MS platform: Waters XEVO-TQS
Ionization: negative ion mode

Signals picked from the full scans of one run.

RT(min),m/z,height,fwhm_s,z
8.43,293.209,1.2e6,21,-
8.43,232.391,8.8e5,26,-
8.43,286.295,8.1e5,21,-
8.52,313.950,1.0e6,26,-
8.52,287.191,7.2e5,24,-
8.56,79.122,1.4e6,29,-
8.56,273.043,1.3e6,50,-
8.56,292.569,9.2e5,32,-
8.56,127.652,6.2e5,34,-
8.56,200.701,6.1e5,26,-
8.61,292.761,1.4e6,66,-
8.61,208.640,1.4e6,111,-
8.61,288.984,1.4e6,47,-
8.61,251.021,1.3e6,37,-
8.61,292.633,1.0e6,29,-
8.61,120.738,8.2e5,34,-
8.61,251.277,7.6e5,24,-
8.65,208.704,1.5e6,40,-
8.65,225.157,1.5e6,21,-
8.65,137.064,1.4e6,18,-
8.70,194.299,1.5e6,21,-
8.70,250.893,1.5e6,58,-
8.70,233.224,1.4e6,42,-
8.70,174.709,1.0e6,40,-
8.74,114.592,1.5e6,40,-
8.74,120.994,1.4e6,34,-
8.74,174.965,1.4e6,29,-
8.74,210.881,1.3e6,42,-
8.74,224.901,1.2e6,29,-
8.74,179.831,8.6e5,18,-
8.78,197.116,1.6e6,53,-
8.78,288.792,1.4e6,37,-
8.78,450.750,1.3e6,47,-
8.78,79.058,1.2e6,21,-
8.78,136.616,1.0e6,16,-
8.78,272.659,1.0e6,16,-
8.78,180.279,9.5e5,32,-
8.78,478.019,8.6e5,26,-
8.83,256.718,1.0e6,24,-
8.83,174.645,9.9e5,18,-
8.87,120.930,1.3e6,32,-
8.87,195.708,6.3e5,16,-
8.92,196.668,1.5e6,71,-
8.92,121.186,1.4e6,50,-
8.92,154.542,1.4e6,32,-
8.92,174.837,1.4e6,34,-
8.92,272.915,1.3e6,21,-
8.92,154.478,1.3e6,53,-
8.92,127.909,1.2e6,13,-
8.92,286.423,1.1e6,55,-
8.92,127.717,1.0e6,26,-
8.92,96.985,9.9e5,21,-
8.92,216.450,9.4e5,13,-
8.96,116.576,1.5e6,92,-
8.96,286.679,1.5e6,37,-
9.00,208.512,1.6e6,55,-
9.00,114.784,1.5e6,18,-
9.00,173.364,1.3e6,61,-
9.00,121.058,1.2e6,34,-
9.00,293.273,1.1e6,34,-
9.00,196.540,1.0e6,21,-
9.00,128.165,9.8e5,37,-
9.05,155.246,1.6e6,42,-
9.05,211.201,1.1e6,29,-
9.05,185.144,9.4e5,13,-
9.05,293.337,8.5e5,26,-
9.05,76.817,8.4e5,26,-
9.09,289.048,1.2e6,21,-
9.09,252.941,9.7e5,71,-
9.09,264.529,9.0e5,18,-
9.09,250.637,8.0e5,32,-
9.13,313.630,1.1e6,37,-
9.18,174.965,1.2e6,13,-
9.18,195.260,1.1e6,21,-
9.18,137.064,1.0e6,24,-
9.18,267.025,9.6e5,24,-
9.22,293.017,1.4e6,111,-
9.22,293.145,1.3e6,32,-
9.22,77.201,1.2e6,66,-
9.22,265.425,1.1e6,21,-
9.22,286.359,1.1e6,40,-
9.27,451.134,1.4e6,18,-
9.27,154.478,1.0e6,47,-
9.27,136.232,9.3e5,26,-
9.27,288.984,9.2e5,21,-
9.27,308.765,7.8e5,21,-
9.31,114.912,1.2e6,55,-
9.35,249.036,1.6e6,18,-
9.35,287.127,1.5e6,24,-
9.35,155.182,1.4e6,126,-
9.35,196.476,8.8e5,21,-
9.40,284.310,1.1e6,34,-
9.40,632.284,1.1e6,13,-
9.40,324.897,8.5e5,21,-
9.40,690.915,7.5e5,32,-
9.44,451.902,9.2e5,32,-
9.44,267.346,7.2e5,24,-
9.49,632.220,1.5e6,32,-
9.49,77.073,1.5e6,42,-
9.49,286.615,1.4e6,29,-
9.49,77.137,1.3e6,18,-
9.49,311.005,1.2e6,18,-
9.49,632.604,1.2e6,32,-
9.49,140.521,1.1e6,13,-
9.49,141.289,1.0e6,37,-
9.49,184.952,9.4e5,24,-
9.53,268.818,1.3e6,21,-
9.53,268.690,1.1e6,45,-
9.53,114.848,9.6e5,24,-
9.53,498.631,9.2e5,18,-
9.53,159.024,8.0e5,26,-
9.53,252.749,7.3e5,18,-
9.57,499.143,1.3e6,13,-
9.57,451.646,1.3e6,24,-
9.62,76.881,1.6e6,29,-
9.62,197.244,1.3e6,42,-
9.66,164.593,1.3e6,21,-
9.66,168.883,1.2e6,21,-
9.71,154.606,1.4e6,50,-
9.71,265.425,1.2e6,108,-
9.71,325.025,1.2e6,18,-
9.71,136.872,1.1e6,24,-
9.75,196.604,1.2e6,24,-
9.75,209.088,1.2e6,18,-
9.75,293.273,1.0e6,18,-
9.79,76.689,1.4e6,55,-
9.79,339.045,9.2e5,34,-
9.79,116.640,9.1e5,18,-
9.84,325.089,1.1e6,21,-
9.84,499.207,1.1e6,18,-
9.88,77.201,1.2e6,24,-
9.88,116.897,1.2e6,18,-
9.88,172.404,1.1e6,18,-
9.88,135.719,9.8e5,24,-
9.88,691.107,7.5e5,26,-
9.93,76.945,1.5e6,24,-
9.93,198.973,1.5e6,45,-
9.97,77.137,1.4e6,16,-
9.97,115.104,1.3e6,90,-
9.97,449.597,1.2e6,26,-
10.01,171.188,1.1e6,26,-
10.06,217.091,1.6e6,21,-
10.06,77.073,1.4e6,34,-
10.06,311.005,1.1e6,21,-
10.06,421.880,9.2e5,24,-
10.10,116.704,1.5e6,79,-
10.10,135.911,1.4e6,55,-
10.10,292.825,1.4e6,32,-
10.10,311.262,1.3e6,34,-
10.10,276.948,1.1e6,21,-
10.10,155.118,1.0e6,32,-
10.14,76.561,1.5e6,21,-
10.14,168.883,1.3e6,74,-
10.14,151.661,1.3e6,29,-
10.14,422.456,1.2e6,21,-
10.14,281.109,1.2e6,21,-
10.14,172.468,1.1e6,13,-
10.14,184.888,1.0e6,34,-
10.19,282.582,1.6e6,29,-
10.19,216.771,1.5e6,32,-
10.19,293.273,1.3e6,16,-
10.19,576.212,7.6e5,13,-
10.23,180.471,1.6e6,32,-
10.23,293.081,1.5e6,50,-
10.23,92.567,1.3e6,34,-
10.23,452.030,1.2e6,37,-
10.28,632.348,1.3e6,34,-
10.28,140.521,1.1e6,16,-
10.28,268.818,1.1e6,21,-
10.28,479.747,1.0e6,11,-
10.28,119.329,9.2e5,40,-
10.32,266.577,1.5e6,50,-
10.32,172.596,1.5e6,74,-
10.32,268.882,1.3e6,63,-
10.32,325.281,1.3e6,26,-
10.32,118.561,1.2e6,37,-
10.32,324.769,1.2e6,24,-
10.32,325.217,1.2e6,32,-
10.32,241.290,1.1e6,16,-
10.32,181.047,1.0e6,32,-
10.32,366.891,1.0e6,40,-
10.32,280.725,9.2e5,18,-
10.36,227.334,1.4e6,37,-
10.36,118.497,1.3e6,29,-
10.36,227.014,1.3e6,32,-
10.36,93.208,1.2e6,34,-
10.36,311.198,1.1e6,26,-
10.36,157.231,1.0e6,21,-
10.41,293.209,1.4e6,18,-
10.41,421.047,1.2e6,18,-
10.45,498.311,1.5e6,21,-
10.45,226.950,1.3e6,45,-
10.45,114.720,1.3e6,108,-
10.45,226.758,1.0e6,29,-
10.45,157.039,9.6e5,32,-
10.50,248.844,1.5e6,21,-
10.50,135.655,1.2e6,113,-
10.50,184.952,1.1e6,29,-
10.54,92.695,1.4e6,53,-
10.54,269.010,1.4e6,47,-
